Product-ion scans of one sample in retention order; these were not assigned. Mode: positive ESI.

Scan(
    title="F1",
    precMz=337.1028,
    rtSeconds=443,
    MZ=[150.995, 181.082, 195.066, 252.949, 258.082, 260.991, 264.931, 273.003, 286.912, 290.902, 293.885, 294.930, 298.932, 306.886, 308.910, 330.909, 335.182, 337.104],
    int=[104, 118, 114, 114, 123, 104, 147, 100, 166, 284, 156, 104, 114, 128, 133, 118, 109, 1000]
)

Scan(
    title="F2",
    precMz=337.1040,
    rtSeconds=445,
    MZ=[211.984, 229.085, 239.937, 254.985, 257.896, 263.160, 268.758, 290.919, 294.830, 294.921, 308.907, 309.912, 312.009, 312.390, 312.909, 323.387, 331.229, 337.102],
    int=[123, 113, 127, 123, 156, 127, 193, 156, 118, 175, 245, 123, 127, 118, 141, 109, 123, 1000]
)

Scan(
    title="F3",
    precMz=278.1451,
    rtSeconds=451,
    MZ=[85.100, 120.035, 168.923, 193.946, 195.099, 197.124, 198.951, 203.022, 213.926, 229.944, 232.942, 235.165, 236.942, 237.930, 240.936, 248.939, 259.272, 278.145],
    int=[71, 100, 117, 77, 80, 91, 68, 66, 108, 66, 68, 91, 105, 85, 131, 94, 108, 1000]
)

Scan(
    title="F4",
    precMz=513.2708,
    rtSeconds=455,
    MZ=[91.037, 104.109, 148.119, 177.131, 212.107, 284.117, 293.133, 335.257, 375.165, 385.195, 393.352, 410.853, 447.860, 454.864, 462.217, 511.652, 511.753, 513.274],
    int=[123, 238, 146, 112, 108, 112, 185, 108, 115, 250, 112, 123, 150, 115, 112, 146, 208, 1000]
)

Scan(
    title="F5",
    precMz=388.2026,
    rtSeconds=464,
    MZ=[135.112, 149.132, 263.097, 270.884, 277.221, 281.110, 299.114, 315.167, 322.134, 331.086, 333.177, 351.179, 363.302, 371.892, 379.196, 379.694, 381.209, 388.202],
    int=[59, 41, 70, 41, 47, 93, 216, 49, 54, 72, 72, 47, 42, 49, 1000, 172, 51, 59]
)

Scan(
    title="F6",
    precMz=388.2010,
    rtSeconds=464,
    MZ=[93.069, 120.966, 259.213, 263.099, 282.117, 290.905, 299.119, 300.116, 333.169, 334.177, 345.217, 351.191, 369.876, 379.196, 379.696, 380.195, 380.704, 388.199],
    int=[52, 101, 53, 46, 42, 42, 373, 54, 76, 64, 261, 159, 43, 1000, 497, 70, 53, 200]
)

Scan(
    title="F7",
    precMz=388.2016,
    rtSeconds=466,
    MZ=[98.979, 120.967, 217.071, 233.093, 250.098, 251.099, 299.122, 309.145, 309.873, 345.169, 345.218, 346.154, 346.220, 360.879, 379.191, 379.695, 380.202, 388.201],
    int=[74, 171, 79, 401, 58, 98, 240, 82, 57, 62, 1000, 68, 296, 74, 313, 164, 151, 199]
)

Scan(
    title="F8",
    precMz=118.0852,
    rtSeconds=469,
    MZ=[76.932, 118.085],
    int=[51, 1000]
)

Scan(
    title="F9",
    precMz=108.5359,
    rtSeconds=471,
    MZ=[86.007, 87.003, 97.009, 104.035],
    int=[290, 1000, 196, 280]
)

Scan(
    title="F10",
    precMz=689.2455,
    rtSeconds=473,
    MZ=[429.203, 430.185, 442.187, 444.148, 472.171, 473.180, 557.217, 558.239, 585.237, 602.238, 603.232, 629.227, 645.247, 646.265, 663.253, 671.224, 675.426, 689.245],
    int=[124, 120, 120, 152, 134, 141, 187, 127, 201, 177, 166, 134, 145, 180, 163, 170, 120, 1000]
)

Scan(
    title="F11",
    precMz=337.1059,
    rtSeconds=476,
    MZ=[113.132, 186.876, 235.135, 267.087, 296.894, 303.902, 308.911, 320.860, 324.708, 331.916, 335.175, 335.257, 337.102],
    int=[100, 56, 47, 37, 75, 69, 37, 84, 100, 56, 53, 128, 1000]
)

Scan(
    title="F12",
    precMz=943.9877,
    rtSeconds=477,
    MZ=[223.145, 251.114, 348.225, 349.143, 650.793, 672.031, 688.635, 703.715, 718.386, 761.696, 786.518, 794.177, 796.987, 818.664, 826.799, 865.058, 922.008, 943.982],
    int=[141, 102, 117, 90, 125, 94, 98, 117, 98, 121, 86, 86, 90, 90, 121, 125, 125, 1000]
)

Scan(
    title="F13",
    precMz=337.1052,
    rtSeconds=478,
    MZ=[98.984, 99.109, 109.104, 131.087, 163.949, 240.153, 260.924, 272.084, 290.198, 294.885, 308.909, 310.887, 313.387, 322.864, 329.887, 331.918, 335.314, 337.106],
    int=[135, 54, 63, 39, 33, 45, 43, 45, 50, 32, 147, 37, 54, 37, 46, 33, 48, 1000]
)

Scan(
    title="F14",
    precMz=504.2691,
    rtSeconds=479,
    MZ=[127.040, 159.000, 258.192, 311.070, 313.869, 315.169, 333.174, 351.181, 352.184, 379.066, 398.866, 486.255, 486.755, 487.262, 495.263, 495.767, 501.340, 504.264],
    int=[123, 129, 83, 115, 78, 86, 163, 87, 81, 97, 93, 1000, 581, 252, 453, 298, 86, 330]
)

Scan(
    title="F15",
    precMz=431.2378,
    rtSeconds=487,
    MZ=[130.997, 199.067, 212.106, 273.099, 285.106, 331.159, 333.175, 349.164, 350.167, 367.176, 368.181, 373.197, 389.856, 413.733, 422.230, 422.275, 422.731, 423.242],
    int=[181, 173, 186, 195, 252, 186, 212, 407, 208, 288, 243, 257, 186, 186, 1000, 177, 420, 217]
)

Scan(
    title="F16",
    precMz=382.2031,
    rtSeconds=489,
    MZ=[133.103, 173.130, 213.964, 225.082, 243.089, 249.080, 267.088, 276.908, 285.100, 286.106, 291.888, 303.106, 308.143, 317.179, 332.896, 335.251, 357.209, 382.204],
    int=[96, 89, 109, 169, 102, 99, 198, 102, 1000, 230, 179, 185, 102, 166, 96, 112, 121, 914]
)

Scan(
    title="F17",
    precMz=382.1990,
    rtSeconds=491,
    MZ=[145.930, 159.105, 167.114, 243.086, 266.941, 267.095, 285.101, 286.102, 303.113, 333.206, 335.186, 337.878, 341.899, 342.374, 352.098, 355.374, 380.237, 382.204],
    int=[187, 113, 144, 214, 113, 311, 1000, 167, 175, 144, 307, 113, 128, 113, 117, 117, 117, 969]
)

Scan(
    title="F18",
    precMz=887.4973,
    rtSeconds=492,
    MZ=[170.999, 286.162, 313.265, 405.131, 497.325, 514.764, 538.721, 578.612, 631.253, 659.383, 660.372, 674.766, 726.449, 766.050, 773.519, 883.593, 885.017, 887.498],
    int=[30, 36, 36, 36, 36, 32, 33, 35, 75, 87, 56, 31, 33, 31, 35, 56, 37, 1000]
)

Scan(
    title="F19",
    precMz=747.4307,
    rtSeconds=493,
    MZ=[243.075, 288.851, 290.006, 355.094, 404.147, 449.795, 454.780, 480.814, 509.035, 513.772, 519.287, 534.751, 553.914, 555.096, 623.331, 629.772, 744.886, 747.428],
    int=[51, 51, 55, 60, 62, 64, 84, 57, 53, 62, 69, 53, 58, 60, 60, 55, 69, 1000]
)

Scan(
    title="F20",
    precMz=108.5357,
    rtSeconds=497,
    MZ=[86.008, 87.003, 88.020, 91.866, 94.022, 96.007],
    int=[325, 1000, 195, 228, 236, 211]
)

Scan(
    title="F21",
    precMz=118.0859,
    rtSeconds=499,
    MZ=[117.958, 117.978, 118.056, 118.087],
    int=[108, 43, 50, 1000]
)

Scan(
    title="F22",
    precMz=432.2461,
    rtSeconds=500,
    MZ=[285.099, 287.114, 293.188, 313.221, 316.119, 317.180, 336.186, 349.167, 352.872, 362.390, 367.184, 368.184, 381.707, 385.190, 388.864, 393.879, 430.236, 432.249],
    int=[107, 92, 84, 79, 84, 99, 79, 249, 79, 131, 416, 147, 97, 217, 94, 94, 149, 1000]
)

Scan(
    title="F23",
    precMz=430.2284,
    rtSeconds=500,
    MZ=[91.037, 109.030, 119.087, 259.114, 260.073, 275.126, 287.092, 293.133, 335.191, 349.166, 354.692, 367.181, 368.181, 382.845, 385.186, 390.202, 396.099, 430.234],
    int=[428, 468, 390, 442, 442, 377, 403, 870, 506, 896, 610, 442, 468, 390, 1000, 416, 480, 662]
)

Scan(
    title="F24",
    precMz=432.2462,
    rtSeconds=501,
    MZ=[97.028, 198.075, 226.046, 230.931, 287.111, 329.161, 335.195, 349.165, 350.172, 365.172, 367.176, 381.159, 381.199, 385.194, 389.192, 421.221, 430.222, 432.244],
    int=[88, 83, 79, 92, 102, 99, 139, 132, 129, 81, 429, 81, 109, 226, 136, 81, 127, 1000]
)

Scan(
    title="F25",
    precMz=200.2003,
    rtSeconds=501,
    MZ=[80.049, 89.939, 102.946, 114.966, 128.050, 132.954, 155.082, 155.988, 158.964, 161.986, 175.971, 176.010, 176.985, 200.203],
    int=[85, 100, 50, 70, 127, 93, 120, 58, 81, 93, 166, 93, 96, 1000]
)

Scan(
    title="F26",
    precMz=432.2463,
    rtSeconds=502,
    MZ=[81.068, 158.988, 185.048, 229.079, 247.085, 287.118, 323.192, 335.189, 340.270, 347.872, 367.185, 368.868, 385.187, 386.197, 413.423, 421.220, 421.733, 432.246],
    int=[66, 62, 68, 75, 163, 95, 80, 97, 69, 71, 130, 73, 245, 90, 69, 80, 126, 1000]
)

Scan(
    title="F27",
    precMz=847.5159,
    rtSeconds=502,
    MZ=[97.104, 243.074, 253.151, 293.176, 336.264, 352.221, 386.188, 519.287, 569.298, 628.458, 689.082, 766.538, 780.676, 808.001, 843.529, 844.443, 844.499, 847.521],
    int=[39, 42, 50, 39, 50, 43, 45, 152, 122, 57, 50, 39, 42, 94, 56, 40, 155, 1000]
)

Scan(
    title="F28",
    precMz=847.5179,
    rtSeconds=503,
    MZ=[175.143, 253.138, 313.270, 319.181, 447.793, 490.379, 519.293, 520.312, 569.297, 588.755, 628.479, 686.113, 688.468, 728.925, 743.148, 807.995, 844.473, 847.516],
    int=[54, 52, 77, 80, 46, 49, 86, 155, 94, 51, 69, 52, 63, 52, 51, 98, 84, 1000]
)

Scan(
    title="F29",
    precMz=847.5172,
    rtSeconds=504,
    MZ=[119.092, 177.129, 253.142, 286.172, 335.238, 336.269, 473.383, 523.412, 564.420, 569.297, 586.623, 597.365, 807.990, 808.985, 843.488, 844.488, 845.495, 847.518],
    int=[62, 52, 52, 52, 46, 80, 48, 51, 52, 83, 45, 45, 65, 46, 59, 154, 117, 1000]
)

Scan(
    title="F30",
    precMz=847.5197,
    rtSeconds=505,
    MZ=[244.087, 268.167, 329.989, 333.213, 336.252, 475.741, 519.291, 581.311, 613.960, 618.793, 742.271, 758.763, 807.969, 808.012, 843.485, 844.500, 845.495, 847.511],
    int=[55, 55, 57, 55, 57, 55, 70, 50, 68, 72, 52, 52, 58, 126, 62, 68, 63, 1000]
)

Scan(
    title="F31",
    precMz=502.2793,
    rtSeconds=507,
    MZ=[229.083, 241.076, 248.208, 251.092, 269.106, 281.117, 350.171, 357.124, 367.186, 368.185, 374.160, 375.159, 385.199, 400.959, 410.371, 413.213, 425.688, 502.279],
    int=[69, 53, 41, 51, 74, 65, 74, 63, 92, 82, 269, 86, 68, 52, 54, 65, 42, 1000]
)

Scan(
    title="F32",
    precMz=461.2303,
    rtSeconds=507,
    MZ=[143.007, 147.091, 155.000, 171.026, 171.040, 281.114, 299.118, 317.124, 335.189, 353.882, 363.363, 380.881, 396.857, 405.184, 409.315, 411.788, 418.862, 461.226],
    int=[59, 53, 57, 66, 64, 145, 229, 55, 59, 64, 62, 55, 64, 60, 60, 64, 66, 1000]
)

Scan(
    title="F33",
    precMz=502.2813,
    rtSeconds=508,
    MZ=[97.029, 143.003, 167.043, 219.080, 223.080, 229.080, 247.088, 269.112, 284.125, 287.115, 321.049, 349.162, 364.143, 367.177, 368.188, 374.159, 385.189, 502.280],
    int=[73, 65, 67, 65, 65, 104, 135, 72, 124, 98, 75, 138, 62, 354, 80, 148, 156, 1000]
)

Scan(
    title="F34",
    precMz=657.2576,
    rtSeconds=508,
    MZ=[413.162, 440.152, 441.193, 442.197, 453.161, 467.170, 468.176, 469.187, 470.183, 481.156, 496.177, 569.238, 570.249, 597.232, 598.242, 599.240, 610.312, 657.260],
    int=[74, 85, 177, 76, 109, 89, 94, 61, 82, 64, 95, 189, 124, 689, 277, 217, 76, 1000]
)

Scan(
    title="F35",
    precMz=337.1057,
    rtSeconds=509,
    MZ=[159.023, 165.007, 191.101, 247.995, 258.918, 259.891, 273.073, 284.220, 297.833, 304.679, 308.908, 309.910, 312.909, 313.912, 320.219, 325.713, 326.930, 337.103],
    int=[108, 104, 91, 112, 112, 75, 91, 104, 145, 75, 75, 95, 87, 79, 174, 108, 129, 1000]
)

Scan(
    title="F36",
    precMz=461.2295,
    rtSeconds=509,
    MZ=[191.026, 228.043, 263.089, 281.103, 282.112, 299.118, 322.118, 322.838, 328.876, 331.128, 373.697, 386.887, 402.984, 403.468, 412.844, 458.343, 459.243, 461.229],
    int=[43, 43, 64, 122, 68, 130, 214, 43, 42, 56, 44, 39, 57, 42, 44, 57, 41, 1000]
)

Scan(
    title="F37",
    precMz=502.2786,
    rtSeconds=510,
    MZ=[95.085, 157.124, 163.146, 230.083, 257.108, 261.028, 293.054, 349.164, 350.176, 367.180, 374.150, 374.656, 385.187, 394.171, 434.794, 450.418, 451.833, 502.281],
    int=[141, 107, 99, 96, 155, 93, 99, 101, 118, 287, 180, 307, 127, 104, 101, 101, 104, 1000]
)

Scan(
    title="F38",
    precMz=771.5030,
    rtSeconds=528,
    MZ=[85.028, 119.085, 147.117, 159.112, 171.118, 197.139, 198.139, 199.152, 517.406, 540.378, 541.389, 591.437, 592.437, 609.450, 610.451, 611.466, 705.713, 771.507],
    int=[39, 38, 44, 55, 43, 40, 39, 52, 49, 44, 71, 59, 65, 1000, 385, 54, 40, 699]
)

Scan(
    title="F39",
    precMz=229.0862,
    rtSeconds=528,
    MZ=[115.052, 117.993, 128.056, 132.954, 142.071, 147.049, 159.072, 173.094, 181.952, 185.059, 187.040, 200.078, 201.061, 204.966, 205.974, 208.884, 214.062, 229.083],
    int=[67, 73, 62, 67, 56, 70, 109, 91, 100, 158, 56, 59, 100, 211, 56, 85, 208, 1000]
)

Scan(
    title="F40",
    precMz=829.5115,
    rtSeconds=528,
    MZ=[263.904, 282.085, 340.116, 405.722, 422.520, 512.242, 525.217, 535.291, 537.297, 571.438, 607.304, 610.454, 611.448, 714.698, 825.967, 827.503, 827.983, 829.510],
    int=[23, 21, 28, 35, 26, 22, 25, 185, 39, 21, 37, 49, 23, 25, 123, 24, 26, 1000]
)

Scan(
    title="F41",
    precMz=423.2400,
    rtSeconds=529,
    MZ=[133.097, 149.099, 177.005, 259.207, 277.226, 285.133, 315.162, 324.218, 333.176, 335.207, 351.181, 352.187, 372.198, 405.170, 405.229, 405.730, 414.236, 414.738],
    int=[65, 57, 82, 95, 63, 57, 124, 46, 228, 57, 103, 54, 100, 47, 1000, 470, 217, 111]
)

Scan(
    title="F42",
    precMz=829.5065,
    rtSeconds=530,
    MZ=[186.133, 254.969, 313.874, 336.251, 349.796, 434.264, 441.312, 469.915, 594.397, 616.760, 691.698, 693.958, 733.542, 777.652, 825.962, 826.969, 827.962, 829.513],
    int=[104, 82, 110, 93, 79, 82, 99, 99, 77, 140, 82, 93, 74, 74, 474, 192, 238, 1000]
)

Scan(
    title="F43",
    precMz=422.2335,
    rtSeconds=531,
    MZ=[81.072, 98.972, 163.149, 171.035, 239.152, 259.206, 260.131, 270.163, 275.124, 332.160, 333.172, 361.088, 405.229, 406.122, 413.226, 413.722, 420.209, 422.231],
    int=[97, 80, 118, 76, 97, 97, 76, 83, 76, 92, 160, 76, 134, 94, 1000, 245, 76, 116]
)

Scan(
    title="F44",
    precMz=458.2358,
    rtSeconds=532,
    MZ=[128.021, 139.081, 156.041, 183.041, 191.035, 219.053, 262.007, 285.101, 290.893, 297.103, 302.871, 313.271, 315.111, 329.877, 330.111, 372.875, 377.209, 458.235],
    int=[89, 81, 84, 84, 84, 81, 84, 162, 89, 81, 89, 154, 199, 118, 351, 97, 141, 1000]
)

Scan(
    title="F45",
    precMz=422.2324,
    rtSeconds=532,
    MZ=[149.093, 185.100, 233.110, 287.120, 293.140, 297.959, 330.404, 331.153, 333.170, 341.220, 349.163, 351.180, 372.190, 373.215, 386.973, 413.226, 413.730, 422.239],
    int=[99, 72, 78, 182, 85, 74, 87, 74, 161, 76, 186, 99, 83, 81, 85, 1000, 812, 141]
)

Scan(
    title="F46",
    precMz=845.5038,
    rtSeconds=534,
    MZ=[147.122, 444.751, 465.209, 508.975, 535.284, 536.281, 696.277, 707.044, 729.412, 759.434, 760.448, 761.447, 771.351, 776.527, 807.991, 841.424, 843.482, 845.499],
    int=[115, 101, 128, 128, 188, 122, 115, 101, 108, 632, 479, 257, 111, 118, 285, 153, 444, 1000]
)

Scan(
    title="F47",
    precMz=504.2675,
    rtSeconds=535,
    MZ=[203.059, 236.068, 243.096, 255.067, 255.089, 267.092, 269.099, 285.102, 287.118, 350.186, 365.152, 395.848, 422.160, 455.225, 455.733, 474.552, 502.175, 504.264],
    int=[128, 111, 239, 131, 117, 157, 122, 134, 128, 105, 303, 172, 117, 426, 166, 105, 114, 1000]
)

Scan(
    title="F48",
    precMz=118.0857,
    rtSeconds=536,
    MZ=[76.933, 118.087],
    int=[47, 1000]
)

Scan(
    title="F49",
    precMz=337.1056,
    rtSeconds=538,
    MZ=[131.092, 151.095, 152.978, 156.999, 171.010, 199.031, 266.198, 273.961, 273.991, 275.131, 279.080, 285.095, 316.706, 317.181, 324.110, 329.189, 335.197, 337.102],
    int=[105, 134, 88, 92, 92, 126, 97, 84, 88, 105, 109, 92, 151, 189, 109, 101, 160, 1000]
)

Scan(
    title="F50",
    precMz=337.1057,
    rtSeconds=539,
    MZ=[114.985, 137.132, 165.994, 169.014, 202.884, 232.016, 239.086, 265.070, 277.224, 285.683, 297.032, 299.902, 303.726, 318.325, 326.904, 333.148, 335.137, 335.186],
    int=[470, 531, 592, 490, 551, 674, 571, 490, 694, 571, 613, 1000, 571, 470, 510, 571, 653, 857]
)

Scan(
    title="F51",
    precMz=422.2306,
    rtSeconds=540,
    MZ=[85.004, 231.029, 285.046, 305.236, 306.968, 326.397, 335.186, 343.860, 349.169, 367.174, 368.147, 379.833, 389.849, 399.381, 413.223, 413.731, 414.239, 414.724],
    int=[135, 109, 150, 128, 154, 113, 135, 102, 432, 256, 102, 105, 139, 177, 1000, 259, 113, 120]
)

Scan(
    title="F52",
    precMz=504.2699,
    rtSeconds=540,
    MZ=[85.029, 97.027, 114.949, 189.013, 237.089, 273.094, 275.109, 287.115, 291.894, 308.921, 335.203, 335.279, 365.154, 365.657, 389.950, 455.237, 458.879, 504.267],
    int=[365, 124, 137, 133, 124, 155, 133, 176, 124, 189, 176, 150, 193, 137, 163, 206, 219, 1000]
)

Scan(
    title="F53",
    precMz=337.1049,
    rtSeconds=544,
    MZ=[98.990, 128.984, 158.970, 230.825, 230.977, 271.872, 274.910, 277.208, 281.076, 301.127, 304.957, 306.912, 306.970, 308.909, 310.908, 318.902, 321.392, 335.130],
    int=[488, 338, 300, 275, 313, 363, 488, 250, 250, 300, 263, 438, 325, 1000, 388, 325, 463, 313]
)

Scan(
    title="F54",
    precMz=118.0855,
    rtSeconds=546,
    MZ=[94.942, 118.087],
    int=[164, 1000]
)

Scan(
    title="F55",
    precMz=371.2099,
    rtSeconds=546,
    MZ=[98.102, 179.172, 185.035, 195.076, 220.939, 221.087, 261.927, 267.088, 285.105, 295.889, 299.893, 303.107, 313.179, 313.275, 323.159, 325.852, 347.896, 371.212],
    int=[108, 154, 141, 178, 112, 133, 162, 307, 519, 108, 112, 137, 112, 162, 108, 158, 149, 1000]
)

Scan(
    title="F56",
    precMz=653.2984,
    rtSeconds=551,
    MZ=[255.923, 304.159, 367.897, 418.474, 424.264, 457.714, 527.311, 534.242, 543.255, 551.271, 579.262, 580.273, 582.323, 583.287, 607.274, 611.286, 612.266, 653.294],
    int=[133, 141, 174, 133, 141, 125, 183, 141, 141, 199, 187, 158, 116, 344, 174, 423, 183, 1000]
)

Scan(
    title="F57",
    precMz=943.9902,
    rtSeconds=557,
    MZ=[173.045, 228.137, 288.924, 291.198, 374.702, 406.836, 533.790, 550.953, 572.128, 638.221, 718.462, 729.309, 759.988, 778.162, 786.008, 811.640, 882.007, 943.984],
    int=[110, 137, 114, 114, 146, 110, 155, 119, 173, 128, 114, 137, 123, 132, 123, 128, 137, 1000]
)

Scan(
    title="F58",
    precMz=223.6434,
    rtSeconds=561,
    MZ=[85.100, 95.096, 98.975, 111.116, 131.001, 143.959, 143.997, 149.010, 167.027, 182.980, 190.140, 194.119, 200.972, 203.106, 203.130, 212.133, 220.140, 221.147],
    int=[109, 57, 52, 59, 136, 124, 72, 342, 126, 74, 69, 67, 74, 77, 294, 1000, 62, 203]
)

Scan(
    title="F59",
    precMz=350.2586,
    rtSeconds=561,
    MZ=[84.961, 90.016, 112.024, 121.034, 123.119, 167.024, 223.043, 231.151, 239.240, 295.198, 300.075, 313.202, 313.271, 316.098, 331.216, 331.284, 332.220, 350.258],
    int=[35, 50, 61, 113, 40, 125, 43, 43, 40, 40, 47, 58, 128, 39, 155, 49, 93, 1000]
)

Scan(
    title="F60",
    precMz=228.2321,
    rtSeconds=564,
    MZ=[83.086, 84.080, 90.975, 95.088, 117.958, 123.058, 141.074, 167.084, 169.021, 175.018, 175.038, 185.050, 188.113, 211.071, 212.140, 213.057, 214.065, 228.229],
    int=[94, 38, 86, 72, 44, 40, 48, 56, 48, 40, 50, 56, 46, 52, 42, 50, 44, 1000]
)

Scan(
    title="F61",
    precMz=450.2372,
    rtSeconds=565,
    MZ=[82.036, 124.958, 161.094, 174.971, 180.073, 191.041, 217.077, 228.025, 228.061, 248.992, 257.028, 258.915, 278.912, 299.120, 318.868, 326.067, 331.119, 450.233],
    int=[125, 106, 118, 145, 137, 137, 122, 213, 125, 122, 122, 114, 156, 308, 156, 122, 122, 1000]
)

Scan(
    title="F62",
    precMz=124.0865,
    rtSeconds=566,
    MZ=[108.043, 124.085],
    int=[43, 1000]
)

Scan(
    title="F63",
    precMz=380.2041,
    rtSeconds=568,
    MZ=[133.100, 153.034, 157.042, 231.056, 241.097, 250.098, 263.094, 281.108, 288.901, 292.898, 299.071, 299.117, 300.071, 300.116, 317.176, 320.121, 335.185, 380.203],
    int=[41, 38, 45, 56, 44, 69, 90, 75, 46, 46, 46, 581, 46, 61, 105, 42, 64, 1000]
)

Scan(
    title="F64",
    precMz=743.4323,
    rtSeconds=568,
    MZ=[121.070, 121.096, 207.147, 222.208, 243.088, 261.218, 381.210, 386.352, 465.214, 466.209, 473.837, 500.748, 519.290, 622.665, 627.766, 663.716, 682.670, 743.436],
    int=[27, 20, 28, 21, 24, 21, 24, 21, 97, 38, 20, 24, 37, 21, 24, 21, 24, 1000]
)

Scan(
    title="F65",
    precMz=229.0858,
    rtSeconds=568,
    MZ=[83.086, 84.081, 99.114, 118.074, 128.063, 131.050, 157.067, 159.978, 163.041, 173.057, 175.042, 185.056, 189.052, 191.938, 205.971, 212.124, 214.070, 229.088],
    int=[125, 145, 98, 65, 92, 89, 95, 80, 71, 71, 77, 95, 80, 89, 83, 95, 89, 1000]
)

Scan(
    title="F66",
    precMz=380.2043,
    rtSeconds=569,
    MZ=[81.068, 109.098, 129.058, 167.860, 207.075, 281.102, 295.898, 296.909, 299.114, 311.095, 311.858, 335.195, 343.393, 356.355, 359.869, 373.224, 375.449, 380.205],
    int=[78, 64, 66, 76, 90, 159, 73, 88, 210, 71, 88, 86, 68, 108, 76, 66, 71, 1000]
)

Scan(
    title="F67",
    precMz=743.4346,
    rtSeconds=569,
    MZ=[87.044, 271.065, 303.137, 420.862, 465.210, 488.808, 505.769, 519.283, 531.752, 537.303, 551.269, 563.453, 590.729, 671.287, 687.027, 704.707, 725.198, 743.432],
    int=[44, 44, 74, 44, 82, 47, 57, 104, 57, 49, 52, 55, 49, 52, 59, 50, 45, 1000]
)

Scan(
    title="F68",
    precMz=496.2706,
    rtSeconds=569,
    MZ=[189.003, 247.098, 275.124, 315.158, 317.177, 325.697, 333.169, 335.184, 335.255, 351.186, 365.656, 390.844, 453.157, 454.747, 487.204, 487.263, 487.767, 488.271],
    int=[77, 75, 74, 163, 147, 75, 208, 121, 72, 168, 117, 72, 68, 112, 72, 1000, 802, 273]
)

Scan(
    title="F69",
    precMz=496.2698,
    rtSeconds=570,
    MZ=[80.914, 135.116, 158.994, 279.039, 317.180, 321.042, 333.181, 334.180, 335.187, 349.159, 351.185, 352.187, 487.263, 487.773, 488.262, 493.787, 494.271, 496.268],
    int=[60, 53, 58, 60, 127, 62, 207, 68, 177, 58, 109, 80, 1000, 443, 185, 55, 61, 147]
)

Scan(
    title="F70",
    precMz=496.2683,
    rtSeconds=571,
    MZ=[130.975, 133.101, 182.997, 189.001, 259.208, 293.052, 317.179, 333.173, 333.244, 335.191, 348.153, 349.165, 351.178, 487.266, 487.767, 488.265, 489.260, 496.268],
    int=[28, 60, 40, 31, 40, 48, 60, 139, 42, 139, 36, 58, 46, 1000, 540, 242, 58, 121]
)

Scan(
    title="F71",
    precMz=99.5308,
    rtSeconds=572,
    MZ=[87.974, 87.988, 88.007, 88.054, 88.081, 96.977, 97.009, 97.030],
    int=[92, 125, 105, 72, 105, 164, 1000, 191]
)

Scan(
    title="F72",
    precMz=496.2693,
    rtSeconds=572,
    MZ=[170.998, 203.020, 277.211, 286.081, 317.176, 333.173, 334.175, 335.190, 336.192, 349.168, 487.263, 487.764, 488.267, 489.252, 489.286, 489.764, 493.769, 496.273],
    int=[47, 60, 65, 50, 140, 127, 57, 137, 55, 126, 1000, 619, 104, 47, 51, 54, 61, 190]
)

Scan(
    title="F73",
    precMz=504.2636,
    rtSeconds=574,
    MZ=[145.049, 191.072, 287.124, 289.109, 298.055, 335.265, 347.162, 377.203, 414.738, 422.242, 448.831, 455.230, 455.748, 463.233, 497.240, 501.378, 502.381, 504.268],
    int=[135, 101, 109, 124, 103, 204, 112, 112, 103, 118, 101, 555, 124, 175, 175, 1000, 267, 190]
)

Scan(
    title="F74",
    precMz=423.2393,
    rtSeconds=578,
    MZ=[216.166, 277.107, 284.128, 285.095, 298.864, 329.949, 331.153, 335.188, 349.172, 350.169, 367.175, 374.203, 381.212, 382.211, 390.352, 414.238, 414.731, 423.239],
    int=[113, 104, 268, 122, 98, 104, 156, 192, 259, 107, 570, 311, 125, 104, 116, 174, 143, 1000]
)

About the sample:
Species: Citrus sinensis
Instrument: maXis 4G
Preparation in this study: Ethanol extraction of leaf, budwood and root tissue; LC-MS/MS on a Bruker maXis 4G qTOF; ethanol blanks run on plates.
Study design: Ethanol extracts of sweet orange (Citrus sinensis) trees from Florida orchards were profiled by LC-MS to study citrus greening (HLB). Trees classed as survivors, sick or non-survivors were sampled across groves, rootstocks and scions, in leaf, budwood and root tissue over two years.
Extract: ethanol
Strain: Hamlin scion
Material: Leaf
Project: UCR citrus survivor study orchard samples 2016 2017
